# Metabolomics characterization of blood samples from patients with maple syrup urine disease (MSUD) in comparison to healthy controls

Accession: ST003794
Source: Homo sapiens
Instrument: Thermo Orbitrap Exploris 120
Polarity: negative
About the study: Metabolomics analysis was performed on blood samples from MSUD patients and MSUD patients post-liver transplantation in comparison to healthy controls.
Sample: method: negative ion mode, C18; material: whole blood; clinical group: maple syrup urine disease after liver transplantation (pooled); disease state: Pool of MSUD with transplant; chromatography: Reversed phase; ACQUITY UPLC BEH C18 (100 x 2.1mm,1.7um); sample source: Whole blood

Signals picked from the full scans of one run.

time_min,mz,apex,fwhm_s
1.98,530.3100,6.7e4,3
1.98,315.1381,5.1e4,1
1.99,128.9497,5.5e5,15
1.99,251.9930,7.8e4,17
1.99,232.8736,5.1e4,9
1.99,257.2123,1.7e5,5
1.99,284.8777,1.5e5,14
1.99,265.1810,1.2e5,4
1.99,450.3136,1.1e5,4
1.99,299.2228,1.1e5,4
1.99,279.1966,9.5e4,8
1.99,295.1089,9.3e4,3
1.99,275.0574,7.8e4,10
1.99,253.1809,7.6e4,5
1.99,511.3025,6.5e4,4
1.99,313.8532,5.6e4,12
1.99,570.3414,5.4e4,4
1.99,510.2838,5.2e4,2
2.00,169.1234,7.2e4,7
2.00,569.2361,5.8e4,3
2.00,291.1603,5.8e4,3
2.00,512.9520,2.4e5,11
2.00,277.1445,1.6e5,3
2.00,397.2231,5.9e4,4
2.01,309.2072,5.6e5,6
2.01,114.9493,1.7e5,20
2.01,262.8957,9.3e4,11
2.01,261.0417,9.1e4,15
2.01,323.2228,8.5e4,7
2.01,255.1602,7.7e4,12
2.01,343.1762,6.7e4,4
2.01,440.0030,5.9e4,6
2.01,283.1552,5.3e4,2
2.01,359.2228,5.2e4,3
2.01,317.1396,5.1e4,1
2.01,80.9168,7.1e5,7
2.01,258.8643,1.7e5,11
2.01,99.9257,1.6e5,9
2.01,116.9209,1.4e5,22
2.01,300.8516,1.2e5,8
2.01,534.9847,9.8e4,3
2.01,251.1653,7.8e4,8
2.01,463.3066,7.8e4,4
2.01,132.9234,5.7e4,21
2.01,558.2840,5.2e4,6
2.01,156.9447,2.0e5,22
2.01,309.1345,1.6e5,4
2.01,276.0538,1.3e5,12
2.01,262.0957,1.1e5,3
2.01,525.1988,7.1e4,4
2.01,506.9896,5.9e4,2
2.01,435.1481,5.3e4,4
2.01,193.9398,5.2e4,5
2.02,337.2386,2.4e5,7
2.02,207.1390,1.7e5,3
2.02,151.0227,1.5e5,23
2.02,453.3223,8.8e4,2
2.02,361.2385,7.2e4,6
2.02,113.9262,6.5e4,23
2.02,269.0820,6.3e4,2
2.02,68.9957,5.0e4,6
2.02,441.9976,3.8e5,13
2.02,594.3418,1.7e5,4
2.02,241.1809,1.5e5,11
2.02,237.1496,7.9e4,5
2.02,481.1536,6.2e4,9
2.02,191.0711,5.8e4,23
2.02,535.1233,5.4e4,2
2.02,429.1920,5.4e4,3
2.02,202.9498,5.3e4,4
2.03,492.2733,2.6e5,4
2.03,257.1758,1.9e5,3
2.03,325.1196,1.1e5,2
2.03,351.1198,9.9e4,2
2.03,414.9787,9.5e4,9
2.03,490.2576,8.6e4,5
2.03,121.0314,8.0e4,16
2.03,312.8553,6.4e4,11
2.03,159.9192,5.7e4,11
2.03,171.1391,4.0e5,4
2.03,102.9320,3.7e5,25
2.03,215.9218,3.2e5,11
2.03,194.0822,2.7e5,2
2.03,532.2683,2.2e5,8
2.03,295.1374,1.2e5,4
2.03,489.2135,1.1e5,5
2.03,286.8342,7.6e4,11
2.03,485.1036,5.9e4,1
2.03,538.2786,5.8e4,7
2.03,211.9292,5.8e4,17
2.03,183.1391,5.7e4,4
2.03,243.9167,4.9e4,8
2.04,128.9497,5.6e5,1
2.04,448.1743,4.5e5,4
2.04,517.1302,3.5e5,3
2.04,251.1323,2.6e5,2
2.04,430.8707,2.0e5,2
2.04,426.8767,1.2e5,3
2.04,557.1290,1.1e5,4
2.04,490.8921,1.1e5,2
2.04,471.1959,1.1e5,2
2.04,421.1553,1.0e5,3
2.04,488.8950,1.0e5,2
2.04,457.2040,9.3e4,3
2.04,318.9048,7.5e4,3
2.04,337.1330,6.9e4,1
2.04,316.9077,5.8e4,2
2.04,486.8978,4.9e4,3
2.04,513.1224,3.2e5,4
2.04,339.2541,3.1e5,7
2.04,428.8737,2.4e5,2
2.04,239.1653,1.0e5,6
2.04,432.8680,8.0e4,3
2.04,150.0263,7.3e4,26
2.05,98.9392,6.8e5,21
2.05,255.1966,1.7e5,9
2.05,325.2385,7.6e4,6
2.05,78.9189,6.8e5,4
2.05,371.1531,3.0e5,3
2.05,283.1374,1.4e5,3
2.05,560.2995,9.6e4,8
2.05,858.5219,7.5e4,16
2.05,388.1667,6.4e4,2
2.05,128.9497,5.2e5,9
2.05,359.2419,4.9e5,3
2.05,413.1970,2.9e5,5
2.05,358.2454,2.7e5,3
2.05,314.2381,2.6e5,2
2.05,185.9112,1.6e5,11
2.05,177.0555,8.3e4,20
2.05,465.2857,6.9e4,4
2.05,592.3256,6.7e4,4
2.05,339.2157,5.6e4,4
2.05,171.0299,5.2e4,4
2.06,583.2564,4.3e5,2
2.06,476.1926,7.5e4,6
2.06,142.9442,6.0e4,25
2.06,216.9219,5.0e4,9
2.06,313.0786,5.4e5,4
2.06,225.1496,1.6e5,3
2.06,91.0220,1.0e5,3
2.06,514.2583,8.1e4,3
2.06,314.0778,7.9e4,6
2.06,497.9463,6.4e4,4
2.06,445.1878,5.6e4,2
2.06,354.2343,5.3e4,3
2.07,293.1395,2.7e5,3
2.07,267.1966,2.4e5,7
2.07,449.1739,2.0e5,5
2.07,339.2349,1.4e5,3
2.07,303.9612,8.8e4,21
2.07,317.2123,4.3e5,4
2.07,540.2733,6.5e4,7
2.07,164.0420,6.0e4,11
2.07,82.0285,5.4e4,31
2.08,363.2538,1.6e5,6
2.08,542.2889,9.3e4,5
2.08,431.3168,5.6e4,3
2.08,245.8948,6.5e5,14
2.08,171.8853,2.5e5,13
2.08,401.3021,2.4e5,2
2.08,247.8923,1.1e5,12
2.08,608.2063,9.6e4,3
2.08,277.0502,7.7e4,6
2.08,451.0863,7.1e4,2
2.08,399.2752,5.2e4,5
2.08,476.2268,4.9e4,5
2.09,494.2889,3.7e5,4
2.09,397.0782,2.8e5,3
2.09,463.1660,2.1e5,2
2.09,677.1622,1.2e5,2
2.09,197.1547,9.7e4,5
2.09,812.5447,6.7e4,18
2.09,327.2542,6.7e4,8
2.09,474.1127,6.0e4,5
2.09,80.9168,6.9e5,4
2.09,365.0731,1.4e5,2
2.09,350.1254,1.1e5,2
2.09,165.8374,8.7e4,11
2.09,596.3572,7.3e4,6
2.09,231.0505,6.0e4,7
2.10,78.9189,6.8e5,3
2.10,449.2546,2.6e5,2
2.10,309.1531,2.2e5,5
2.10,295.1587,1.7e5,2
2.10,198.9043,1.3e5,7
2.10,517.2767,1.1e5,5
2.10,645.1571,9.1e4,2
2.10,487.1576,9.1e4,3
2.10,363.2348,8.1e4,6
2.10,429.3009,7.9e4,4
2.10,479.3379,6.8e4,11
2.10,409.2961,6.5e4,8
2.10,655.1173,5.7e4,2
2.10,399.2371,5.1e4,2
2.10,130.0874,5.1e4,3
2.10,218.0310,3.1e5,28
2.10,219.0274,2.6e5,26
2.10,382.1306,2.0e5,3
2.10,343.2277,1.4e5,4
